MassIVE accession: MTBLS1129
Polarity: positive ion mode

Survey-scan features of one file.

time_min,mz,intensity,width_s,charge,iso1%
2.13,334.109,6.9e3,2,-,-
2.13,327.161,5.5e3,2,-,-
2.13,367.950,5.0e3,2,-,-
2.14,384.113,1.3e4,2,-,-
2.14,485.284,8.7e3,2,2,50
2.14,515.235,6.2e3,3,-,-
2.14,406.200,6.1e3,2,2,47
2.14,361.197,5.2e3,2,-,-
2.14,358.209,5.0e3,3,3,65
2.15,372.132,4.7e3,2,-,-
2.15,705.307,4.6e3,2,-,-
2.15,231.907,4.2e3,3,-,-
2.15,247.128,2.5e4,2,-,-
2.15,475.735,1.7e4,2,-,-
2.15,454.252,1.4e4,1,3,61
2.15,450.265,1.4e4,2,2,48
2.15,340.942,1.2e4,2,-,-
2.15,201.124,6.4e3,3,-,-
2.15,531.977,5.6e3,2,2,55
2.15,461.253,5.1e3,2,2,50
2.15,587.067,4.5e3,3,-,-
2.15,532.231,4.2e3,3,-,-
2.16,310.661,1.3e4,2,2,42
2.16,398.884,7.0e3,2,3,53
2.16,353.954,6.2e3,2,2,42
2.16,354.208,5.2e3,5,-,-
2.16,272.936,4.8e3,3,-,-
2.16,471.596,4.1e3,2,-,-
2.16,245.647,8.0e3,2,-,-
2.16,322.687,4.5e3,2,2,55
2.16,490.289,4.2e3,2,-,-
2.17,267.166,8.5e3,2,-,-
2.17,263.154,7.2e3,4,-,-
2.17,330.192,5.7e3,4,2,37
2.17,343.199,4.5e3,2,-,-
2.17,128.019,1.3e4,105,-,-
2.17,333.211,7.3e3,2,-,-
2.17,426.231,7.0e3,2,2,56
2.17,361.862,6.3e3,2,-,-
2.17,218.151,5.2e3,4,-,-
2.18,557.336,1.4e4,3,1,29
2.18,369.717,1.2e4,3,2,45
2.18,341.220,1.0e4,2,-,-
2.18,815.455,1.0e4,2,1,40
2.18,390.203,8.4e3,2,-,-
2.18,377.230,5.8e3,2,-,-
2.18,441.202,5.2e3,2,-,-
2.18,437.226,4.1e3,3,-,-
2.18,419.225,2.4e4,2,2,41
2.18,430.219,1.3e4,2,2,43
2.18,273.955,6.8e3,2,-,-
2.18,387.702,6.1e3,1,-,-
2.18,365.157,4.3e3,2,-,-
2.18,408.741,4.3e3,2,-,-
2.19,538.290,1.7e4,2,2,57
2.19,346.184,9.9e3,3,2,46
2.19,316.185,4.3e3,3,-,-
2.19,359.198,4.2e3,2,3,45
2.19,583.669,2.5e4,3,1,14
2.19,486.727,2.1e4,3,3,47
2.19,584.268,1.7e4,3,-,-
2.19,424.738,9.3e3,2,-,-
2.19,543.622,9.1e3,3,3,73
2.19,584.472,8.3e3,3,-,-
2.19,591.458,6.2e3,2,-,-
2.19,301.185,5.6e3,3,-,-
2.19,425.249,5.2e3,2,-,-
2.19,408.880,4.9e3,3,-,-
2.19,591.660,4.8e3,3,-,-
2.19,487.227,4.5e3,3,-,-
2.19,371.845,4.2e3,2,-,-
2.19,407.971,4.1e3,2,-,-
2.20,207.110,2.5e4,2,-,-
2.20,486.894,1.8e4,2,-,-
2.20,729.586,1.3e4,2,-,-
2.20,729.836,1.2e4,3,-,-
2.20,486.561,1.2e4,3,2,83
2.20,729.330,8.3e3,3,1,44
2.20,185.126,6.7e3,2,-,-
2.20,560.858,4.5e3,2,-,-
2.20,332.526,1.0e4,3,3,51
2.20,231.907,4.2e3,4,-,-
2.21,255.945,9.8e3,9,-,-
2.21,296.661,7.8e3,2,-,-
2.21,409.241,5.6e3,3,-,-
2.21,404.518,4.5e3,2,-,-
2.21,200.602,5.7e3,2,-,-
2.21,400.195,5.1e3,2,-,-
2.22,591.306,1.3e4,2,1,54
2.22,403.562,8.9e3,2,3,69
2.22,334.161,8.5e3,2,-,-
2.22,593.325,5.4e3,2,-,-
2.22,460.237,5.2e3,4,-,-
2.22,202.013,4.2e3,55,-,-
2.22,379.214,1.3e4,2,-,-
2.22,517.267,9.7e3,3,-,-
2.22,272.933,5.6e3,9,-,-
2.23,379.464,8.8e3,2,-,-
2.23,505.285,7.5e3,2,3,74
2.23,384.188,6.8e3,2,-,-
